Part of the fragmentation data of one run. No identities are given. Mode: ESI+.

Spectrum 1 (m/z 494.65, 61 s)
# above 70% of base peak
494.56
# below 10%
494.47, 494.39, 492.56, 430.92, 270.28, 256.26, 242.28, 226.95, 102.37

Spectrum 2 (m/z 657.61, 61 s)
# above 70% of base peak
657.51
# below 10%
657.91, 657.43, 657.37, 654.56, 636.87, 606.38, 233.11, 226.95, 151.14

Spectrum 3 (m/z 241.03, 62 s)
# above 70% of base peak
162.97
# 10-30%
240.99, 203.45, 181.98, 180.98, 164.97
# below 10%
181.01, 123.12, 63.36, 46.16

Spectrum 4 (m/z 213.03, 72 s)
# above 70% of base peak
146.00, 137.00
# 30-70%
176.01, 116.00, 107.00
# 10-30%
137.50, 135.05, 99.49, 97.99, 90.48

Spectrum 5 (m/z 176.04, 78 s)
# above 70% of base peak
137.00, 107.00, 97.99
# 30-70%
146.01, 138.49, 116.00, 101.00, 90.48
# 10-30%
108.49, 99.49

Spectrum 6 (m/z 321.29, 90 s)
# above 70% of base peak
162.97
# 30-70%
240.98
# 10-30%
244.97, 223.47, 180.98
# below 10%
321.24, 243.93, 231.98, 165.95, 160.23

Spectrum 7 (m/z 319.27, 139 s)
# above 70% of base peak
162.97
# 30-70%
240.98
# 10-30%
180.98
# below 10%
319.22, 242.98, 164.97, 137.00, 118.98, 112.58, 77.54

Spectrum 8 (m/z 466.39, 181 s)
# above 70% of base peak
430.29, 412.28
# 30-70%
413.29
# 10-30%
466.31, 448.30, 431.30, 337.25
# below 10%
449.31, 432.30, 211.15

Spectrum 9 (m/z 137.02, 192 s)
# above 70% of base peak
107.00, 97.99
# 30-70%
116.00, 90.48
# 10-30%
134.98, 127.51, 117.50, 108.49, 108.00, 99.49

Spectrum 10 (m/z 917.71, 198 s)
# above 70% of base peak
917.60, 876.02, 497.97
# 30-70%
916.12, 757.68, 682.20, 573.79, 536.26, 523.96, 478.44

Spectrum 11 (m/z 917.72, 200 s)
# above 70% of base peak
639.27
# 30-70%
869.84, 818.10, 755.74, 685.90, 675.99, 640.27, 606.51, 565.96, 565.26

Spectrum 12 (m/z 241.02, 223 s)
# above 70% of base peak
162.97
# 30-70%
180.98
# 10-30%
164.97
# below 10%
240.98, 239.16, 198.99, 197.19, 181.12, 119.05, 90.98

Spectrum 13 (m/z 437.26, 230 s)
# above 70% of base peak
437.19
# below 10%
437.30, 360.89, 359.00, 355.42, 347.91, 296.90, 216.92, 206.09, 204.11

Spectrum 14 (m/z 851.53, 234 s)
# above 70% of base peak
437.19
# 30-70%
438.19
# 10-30%
439.19, 226.96
# below 10%
808.96, 773.45, 733.74, 425.60, 411.18, 373.90

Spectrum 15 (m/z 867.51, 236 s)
# above 70% of base peak
453.17
# 30-70%
454.17
# 10-30%
455.16
# below 10%
778.22, 749.24, 729.17, 478.88, 437.19, 427.18, 254.99

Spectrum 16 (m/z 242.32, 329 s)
# above 70% of base peak
242.28
# 10-30%
162.97
# below 10%
224.15, 218.78, 209.04, 194.46, 183.18, 163.98, 110.95, 61.84

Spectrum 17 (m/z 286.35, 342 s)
# above 70% of base peak
286.31
# 10-30%
284.29, 268.30, 220.93, 66.43
# below 10%
267.16, 252.94, 240.98, 205.98, 180.99

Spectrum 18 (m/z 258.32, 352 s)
# above 70% of base peak
258.28
# 10-30%
256.29, 197.97
# below 10%
213.09, 189.16, 182.09, 180.98, 179.10, 124.52, 50.24

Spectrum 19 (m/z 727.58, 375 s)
# above 70% of base peak
727.46
# below 10%
725.48, 680.37, 641.31, 628.10, 591.99, 570.88, 479.26, 343.22, 171.06

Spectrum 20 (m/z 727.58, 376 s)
# above 70% of base peak
727.46
# below 10%
724.95, 653.26, 595.09, 582.21, 559.45, 551.00, 391.18, 301.16, 106.95

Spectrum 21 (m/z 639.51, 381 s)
# above 70% of base peak
639.41
# below 10%
639.15, 634.82, 553.31, 514.57, 493.12, 430.91, 375.19, 276.12, 226.95

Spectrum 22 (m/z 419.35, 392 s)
# above 70% of base peak
419.27
# 10-30%
419.18
# below 10%
419.33, 396.60, 376.91, 375.82, 365.14, 342.92, 272.90, 149.02

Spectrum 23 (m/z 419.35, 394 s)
# above 70% of base peak
419.28
# 10-30%
419.19
# below 10%
419.59, 373.66, 366.18, 220.93, 210.99, 141.09, 140.11, 115.63

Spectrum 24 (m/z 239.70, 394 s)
# above 70% of base peak
239.66
# 30-70%
218.13, 217.63, 203.62
# 10-30%
225.64, 203.11, 165.10, 162.97
# below 10%
204.11, 181.59

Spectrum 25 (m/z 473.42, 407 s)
# above 70% of base peak
473.34
# 10-30%
363.15, 107.96
# below 10%
471.62, 462.78, 428.85, 386.67, 340.91, 282.90, 242.92

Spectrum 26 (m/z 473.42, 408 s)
# above 70% of base peak
473.34
# below 10%
473.44, 436.87, 427.23, 404.88, 401.11, 350.78, 349.96, 296.92, 235.14

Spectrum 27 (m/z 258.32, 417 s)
# above 70% of base peak
258.28
# 10-30%
256.26
# below 10%
240.27, 239.95, 228.04, 197.95, 154.13, 132.26, 85.64, 84.07

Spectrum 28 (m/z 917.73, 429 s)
# above 70% of base peak
860.16, 844.29, 503.26, 439.14
# 30-70%
846.41, 790.63, 790.00, 597.26, 445.20, 428.21

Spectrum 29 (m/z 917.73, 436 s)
# above 70% of base peak
917.59
# 30-70%
865.76, 861.48, 790.00, 718.85, 712.77, 656.83, 461.81, 454.93, 424.95

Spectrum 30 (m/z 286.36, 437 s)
# above 70% of base peak
286.31
# 10-30%
284.33
# below 10%
286.61, 271.78, 269.54, 254.14, 217.11, 159.99, 113.40, 104.21

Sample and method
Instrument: maXis
Study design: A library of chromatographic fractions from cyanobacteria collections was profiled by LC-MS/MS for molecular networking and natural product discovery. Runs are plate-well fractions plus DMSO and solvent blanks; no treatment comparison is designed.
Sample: run type: blank; method: LC-ESI-qToF MS/MS, maXis
Title: Cyanobacteria
MassIVE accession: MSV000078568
